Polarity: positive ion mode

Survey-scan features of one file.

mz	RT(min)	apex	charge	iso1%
358.143	4.65	9.2e1	-	-
503.188	4.66	1.1e3	1	32
311.128	4.66	3.2e2	-	-
341.138	4.66	2.6e2	1	26
323.128	4.66	2.5e2	1	22
593.150	4.66	1.7e2	1	37
543.183	4.66	1.7e2	1	40
538.229	4.66	1.6e2	-	-
757.198	4.67	5.6e2	1	39
609.181	4.67	9.9e1	-	-
787.210	4.68	3.4e2	1	39
463.121	4.72	9.3e2	1	28
449.106	4.74	7.7e2	1	25
339.072	4.74	2.9e2	-	-
655.189	4.75	1.2e2	1	46
479.119	4.77	2.7e2	-	-
321.060	4.77	2.5e2	1	16
823.205	4.85	2.0e2	-	-
802.228	4.85	6.0e3	1	34
741.198	4.86	8.0e3	1	36
1571.432	4.86	1.2e2	1	75
493.132	4.87	1.2e3	1	29
331.077	4.87	1.1e3	-	-
332.086	4.87	3.0e2	1	21
772.211	4.88	9.4e3	1	30
1541.423	4.88	2.2e2	1	78
1263.346	4.88	9.7e1	1	92
1594.347	4.88	9.3e1	1	107
825.136	4.89	1.3e2	1	52
770.212	4.89	1.2e2	-	-
793.198	4.90	2.1e2	1	58
385.130	4.90	1.4e2	1	28
655.187	4.91	6.9e2	1	37
509.131	4.91	1.4e2	-	-
347.077	4.92	2.4e2	-	-
301.072	4.93	1.4e2	1	23
515.154	4.95	4.5e2	1	31
207.066	4.95	1.1e2	-	-
567.171	4.96	1.2e2	-	-
579.172	4.96	1.1e2	-	-
671.190	5.01	1.6e2	1	34
569.318	5.02	8.9e1	2	50
569.313	5.03	9.3e1	2	48
639.190	5.04	3.2e3	1	33
609.181	5.07	2.9e2	1	30
655.189	5.07	1.8e2	-	-
347.077	5.09	1.3e2	-	-
577.153	5.10	1.2e3	1	33
509.131	5.10	1.2e2	-	-
447.184	5.12	2.8e2	1	24
741.204	5.12	1.3e3	1	41
625.174	5.12	8.8e2	1	31
801.225	5.16	3.8e2	1	46
771.213	5.17	1.2e3	1	43
639.192	5.18	1.4e2	-	-
433.114	5.21	1.3e2	-	-
353.084	5.24	6.8e2	1	21
859.194	5.26	7.3e2	1	42
1038.173	5.29	1.3e2	1	83
493.111	5.30	4.9e3	-	-
985.261	5.30	2.8e3	1	50
495.141	5.30	8.1e2	-	-
331.083	5.30	1.8e2	-	-
492.125	5.30	1.7e2	-	-
1007.242	5.30	9.6e1	-	-
331.080	5.31	1.8e2	-	-
496.135	5.31	1.6e2	-	-
955.253	5.32	1.2e2	1	57
463.122	5.33	6.7e2	1	27
214.180	5.33	2.8e2	-	-
507.117	5.34	9.6e1	1	38
659.200	5.47	1.8e2	-	-
831.233	5.51	7.3e2	1	45
493.131	5.52	1.2e3	1	27
331.081	5.52	1.5e2	-	-
745.200	5.53	2.8e2	1	37
719.218	5.54	1.6e3	1	37
689.207	5.54	1.6e3	1	35
515.152	5.54	5.4e2	1	29
754.255	5.54	2.1e2	1	44
759.208	5.55	2.8e2	1	44
801.223	5.56	1.2e2	1	47
659.198	5.64	2.6e2	1	41
719.219	5.65	2.6e2	-	-
599.303	5.65	9.0e1	1	30
771.249	5.67	1.5e2	-	-
801.224	5.68	8.3e2	1	46
567.168	5.70	1.7e2	-	-
689.207	5.72	1.8e3	1	37
711.192	5.72	8.8e1	1	39
771.215	5.74	2.1e2	1	39
1310.204	5.76	1.0e2	-	-
213.149	5.77	1.1e2	-	-
412.044	5.78	2.1e2	-	-
411.035	5.78	9.1e2	-	-
331.081	5.78	2.0e2	-	-
413.039	5.79	1.0e2	-	-
579.135	5.81	3.2e2	1	29
557.163	5.84	4.1e2	1	27
759.213	5.84	9.2e1	1	57
1048.471	5.89	9.7e1	-	-
1461.877	5.95	3.8e2	-	-
469.115	6.04	9.7e1	1	20
699.195	6.05	2.2e2	1	39
775.212	6.06	1.0e2	1	43
659.198	6.08	1.4e2	1	44
689.209	6.13	3.4e2	1	41
557.162	6.22	9.3e1	1	39
689.211	6.29	1.5e2	-	-
399.199	6.32	1.6e2	1	25
430.129	6.32	9.7e1	-	-
669.180	6.35	9.4e1	1	39
669.187	6.36	8.9e1	1	41
761.229	6.40	2.2e3	1	37
557.164	6.40	9.0e2	1	35
801.221	6.40	5.7e2	1	45
796.266	6.40	4.1e2	1	44
873.180	6.41	1.4e2	-	-
1579.465	6.41	1.3e2	1	81
419.095	6.47	1.0e2	-	-
331.077	7.06	8.8e2	1	22
527.154	7.09	5.5e2	1	32
294.217	7.14	9.2e1	-	-
383.151	7.14	8.9e1	1	24
351.211	7.15	7.4e2	1	24
275.198	7.15	6.6e2	1	25
710.369	7.15	3.2e2	-	-
711.375	7.15	2.6e2	1	35
195.138	7.15	1.7e2	1	18
364.132	7.15	1.7e2	1	33
293.210	7.15	3.9e2	-	-
679.445	7.16	1.0e2	1	33
527.154	7.28	3.3e2	1	34
158.962	7.46	1.2e2	-	-
714.401	7.57	2.8e2	-	-
277.216	7.57	2.3e2	-	-
715.406	7.57	2.2e2	1	35
149.134	7.57	9.3e1	-	-
295.226	7.58	3.5e2	-	-
195.138	7.58	2.1e2	1	20
266.064	7.58	9.3e1	-	-
717.405	7.60	1.2e2	-	-
717.414	7.64	1.3e2	1	37
353.228	7.64	6.4e2	1	22
598.316	7.65	2.4e2	-	-
599.324	7.65	1.7e2	1	34
238.069	7.66	1.2e2	-	-
179.140	7.68	5.3e2	-	-
197.154	7.68	1.7e2	1	15
161.130	7.70	4.6e2	-	-
180.147	7.70	1.1e2	-	-
271.085	7.70	1.0e2	-	-
238.065	7.71	1.3e2	-	-
279.092	7.71	1.0e2	1	24
482.230	7.72	4.1e2	-	-
483.238	7.73	2.3e2	1	30
269.084	7.73	1.4e2	1	17
238.068	7.74	1.3e2	1	22
485.245	7.74	1.1e2	-	-
549.306	7.92	4.3e2	-	-
607.310	7.93	1.7e2	-	-
531.298	7.95	9.6e1	-	-
638.239	7.96	1.2e2	-	-
567.316	7.97	1.7e2	-	-
301.251	7.99	1.3e2	1	23
531.290	7.99	8.8e1	-	-
550.309	8.00	1.5e2	-	-
158.962	8.30	1.1e2	-	-
432.237	9.06	3.6e2	1	29
404.208	9.07	1.2e2	1	32
388.183	9.10	3.0e2	1	21
418.222	9.12	1.6e2	-	-
410.167	9.17	1.1e2	-	-
474.247	9.17	9.6e1	-	-
433.240	9.18	1.1e2	-	-
409.161	9.19	4.0e2	-	-
795.337	9.19	1.6e2	1	53
387.176	9.20	1.1e3	-	-
105.070	9.20	1.5e2	-	-
121.065	9.20	1.0e2	-	-
158.964	9.26	8.9e1	-	-
730.290	10.29	1.2e2	-	-
335.257	10.38	9.5e1	-	-
659.366	10.41	1.7e2	1	37
497.310	10.43	1.8e2	-	-
367.146	10.43	9.8e1	-	-
335.259	10.54	1.5e2	1	26
520.283	10.59	2.2e2	1	33
518.321	10.60	1.5e3	1	34
730.287	10.67	1.7e2	-	-
261.222	10.68	1.2e2	1	18
699.356	10.69	7.9e2	1	37
353.267	10.69	5.0e2	1	29
694.402	10.70	2.3e2	1	47
731.290	10.70	1.1e2	-	-
520.296	10.76	1.5e2	-	-
476.276	10.78	5.0e2	1	28
277.214	10.96	4.5e2	-	-
278.220	10.98	1.1e2	-	-
527.239	11.12	1.5e2	-	-
487.248	11.14	9.8e1	-	-
334.245	11.16	1.5e2	-	-
333.241	11.25	5.6e2	-	-
505.255	11.25	1.5e2	-	-
337.274	11.31	1.2e2	-	-
497.310	11.32	9.0e1	-	-
523.291	11.35	1.2e2	-	-
579.284	11.41	2.8e2	1	36
478.288	11.46	1.5e3	1	31
522.298	11.47	5.5e2	-	-
982.542	11.47	8.9e1	-	-
542.321	11.48	1.2e2	-	-
488.246	11.49	1.0e2	-	-
521.340	11.50	1.0e3	-	-
1056.635	11.50	1.4e2	-	-
469.236	11.51	2.2e2	-	-
520.333	11.53	2.8e3	-	-
261.223	11.55	1.2e2	-	-
469.232	11.56	2.1e2	-	-
1051.618	11.57	2.9e2	1	62
982.543	11.57	9.6e1	1	58
992.610	11.57	9.0e1	1	70
487.245	11.58	4.0e2	1	28
505.252	11.58	1.0e2	1	30
335.258	11.58	3.7e2	-	-
538.305	11.58	2.3e2	-	-
354.272	11.58	1.5e2	1	22
560.379	11.58	1.1e2	1	40
532.349	11.59	1.2e2	1	33
336.262	11.61	1.1e2	-	-
537.302	11.62	6.8e2	-	-
522.342	11.62	2.5e2	-	-
542.316	11.62	1.2e2	-	-
546.363	11.63	9.6e1	-	-
261.220	11.69	1.3e2	-	-
532.346	11.69	1.2e2	-	-
353.267	11.69	5.8e2	-	-
279.233	11.72	1.1e2	-	-
522.282	11.75	2.1e2	-	-
496.339	11.81	1.7e2	-	-
337.276	11.82	1.1e2	1	31
489.258	11.93	9.1e1	-	-
335.258	12.00	2.5e2	1	31
433.235	12.01	1.1e2	-	-
489.261	12.02	9.8e1	1	32
455.297	12.05	1.2e2	-	-
454.292	12.09	4.5e2	-	-
455.293	12.13	1.2e2	-	-
496.336	12.17	1.4e3	1	29
498.347	12.20	1.0e2	-	-
523.358	12.22	1.0e2	-	-
522.354	12.26	3.3e2	-	-
579.293	12.29	9.0e1	-	-
522.354	12.52	4.2e2	1	32
549.414	13.06	2.7e2	1	39
545.386	13.06	1.1e2	-	-
747.433	13.06	1.1e2	1	51
693.458	13.06	9.0e1	1	52
895.503	13.07	6.4e2	1	50
531.404	13.07	5.1e2	1	39
711.468	13.07	3.2e2	1	44
873.521	13.07	2.6e2	1	51
465.217	13.07	1.8e2	2	49
659.363	13.07	1.2e2	1	40
466.214	13.07	9.7e1	-	-
890.546	13.08	2.0e2	1	49
335.256	13.08	9.1e1	-	-
457.232	13.24	1.3e2	-	-
435.254	13.24	9.4e1	-	-
417.239	13.25	1.5e2	1	31
338.277	13.27	1.0e2	-	-
337.273	13.29	3.7e2	-	-
353.270	13.34	8.8e1	-	-
893.483	13.55	1.4e2	-	-
302.976	13.59	9.1e1	-	-
506.254	13.62	1.1e2	-	-
447.250	13.66	3.1e2	1	26
311.254	13.67	9.6e2	-	-
965.537	13.68	1.8e2	1	57
483.273	13.68	1.3e2	-	-
505.252	13.69	3.8e2	-	-
465.259	13.70	3.5e2	1	29
312.261	13.70	2.5e2	-	-
539.190	13.70	1.9e2	1	42
302.978	13.71	1.1e2	-	-
417.240	13.73	1.2e2	1	35
336.325	13.75	1.1e2	-	-
524.371	13.77	2.2e2	-	-
337.271	14.05	8.8e1	-	-
352.320	14.10	1.2e2	-	-
335.150	14.13	3.2e2	1	25
374.306	14.13	1.0e2	1	25
279.227	14.15	8.5e2	-	-
280.235	14.15	2.2e2	1	19
497.308	14.20	4.3e2	1	28
271.086	14.20	1.6e2	-	-
1444.912	14.21	1.4e2	-	-
707.398	14.21	1.3e2	1	40
627.339	14.21	8.8e1	-	-
667.378	14.23	1.2e2	-	-
733.450	14.24	3.7e3	1	41
711.466	14.24	1.3e3	1	45
739.422	14.24	5.0e2	2	76
742.504	14.24	3.0e2	1	46
741.417	14.24	1.6e2	2	50
1095.650	14.24	1.4e2	2	86
1094.653	14.24	1.3e2	2	119
531.398	14.25	2.4e3	1	39
549.412	14.25	1.2e3	1	37
756.525	14.25	5.8e2	1	47
335.257	14.25	3.4e2	1	26
693.456	14.25	2.5e2	1	42
1443.914	14.25	2.2e2	1	90
385.190	14.25	1.7e2	2	44
815.388	14.25	1.0e2	1	40
728.494	14.26	5.3e2	1	42
384.191	14.26	3.1e2	2	49
813.391	14.26	1.9e2	-	-
353.269	14.26	1.0e2	1	27
625.322	14.26	1.0e2	2	77
271.190	14.27	2.1e2	-	-
767.389	14.27	1.4e2	1	57
433.242	14.27	1.2e2	-	-
337.271	14.27	1.0e2	-	-
263.237	14.27	9.3e1	-	-
565.406	14.28	1.0e2	1	59
600.413	14.29	2.1e3	1	61
599.407	14.29	5.1e2	-	-
583.412	14.29	3.4e2	1	52
615.402	14.29	1.8e2	-	-
581.398	14.29	1.4e2	1	44
617.420	14.30	4.5e2	-	-
672.424	14.30	1.3e2	-	-
565.400	14.30	1.2e2	1	53
673.426	14.30	9.2e1	1	39
616.412	14.31	2.3e2	-	-
633.414	14.32	4.0e2	1	47
616.406	14.32	2.0e2	-	-
573.396	14.32	9.2e1	1	44
270.095	14.50	1.4e2	2	28
763.456	14.54	1.1e2	1	52
256.262	14.60	2.9e2	1	24
682.359	14.65	1.3e2	1	45
637.304	14.66	5.9e2	1	37
638.305	14.66	1.9e2	-	-
659.287	14.66	1.8e2	1	40
617.423	14.67	1.0e2	1	48
529.388	14.68	3.9e2	1	37
726.479	14.68	2.2e2	1	43
731.433	14.69	1.0e3	1	43
448.254	14.70	2.0e2	-	-
599.411	14.70	8.8e1	-	-
447.248	14.74	8.0e2	-	-
465.259	14.74	7.1e2	-	-
311.258	14.74	2.4e2	1	26
965.533	14.75	1.0e2	1	59
539.191	14.76	2.1e2	1	38
466.264	14.76	1.9e2	1	49
743.439	14.77	9.6e1	-	-
873.516	14.81	1.9e2	1	44
505.252	14.82	4.9e2	1	25
313.273	14.82	2.5e2	-	-
282.279	14.87	3.1e2	-	-
541.193	14.87	1.6e2	1	27
376.321	14.98	9.0e1	1	39
337.167	14.98	3.0e2	-	-
339.164	14.98	1.5e2	-	-
829.509	14.99	1.4e2	-	-
541.204	14.99	1.3e2	-	-
735.465	15.01	3.2e2	1	45
141.985	15.06	1.1e2	-	-
621.271	15.06	9.9e1	-	-
308.297	15.10	9.5e1	-	-
975.566	15.11	9.8e1	-	-
100.508	15.14	2.1e2	-	-
113.015	15.15	9.4e1	-	-
139.989	15.17	2.2e2	-	-
184.986	15.17	1.2e2	-	-
112.014	15.20	4.2e2	-	-
111.520	15.20	1.4e2	-	-
112.517	15.20	9.3e1	-	-
591.258	15.22	2.1e2	1	41
111.015	15.23	7.8e2	-	-
829.507	15.23	1.7e2	1	51
508.272	15.23	9.2e1	-	-
508.268	15.24	9.3e1	-	-
143.961	15.25	1.1e2	-	-
141.983	15.25	1.1e2	-	-
589.244	15.25	1.5e2	1	43
593.272	15.31	1.9e3	1	42
423.310	15.31	9.8e1	-	-
507.268	15.37	3.2e2	-	-
334.312	15.41	1.3e2	-	-
313.273	15.46	1.3e2	-	-
729.417	15.48	9.9e1	-	-
441.318	15.51	1.4e2	1	24
593.277	15.57	1.3e2	-	-
600.417	15.59	2.2e2	1	48
617.422	15.59	1.5e2	1	50
600.413	15.60	1.8e2	1	57
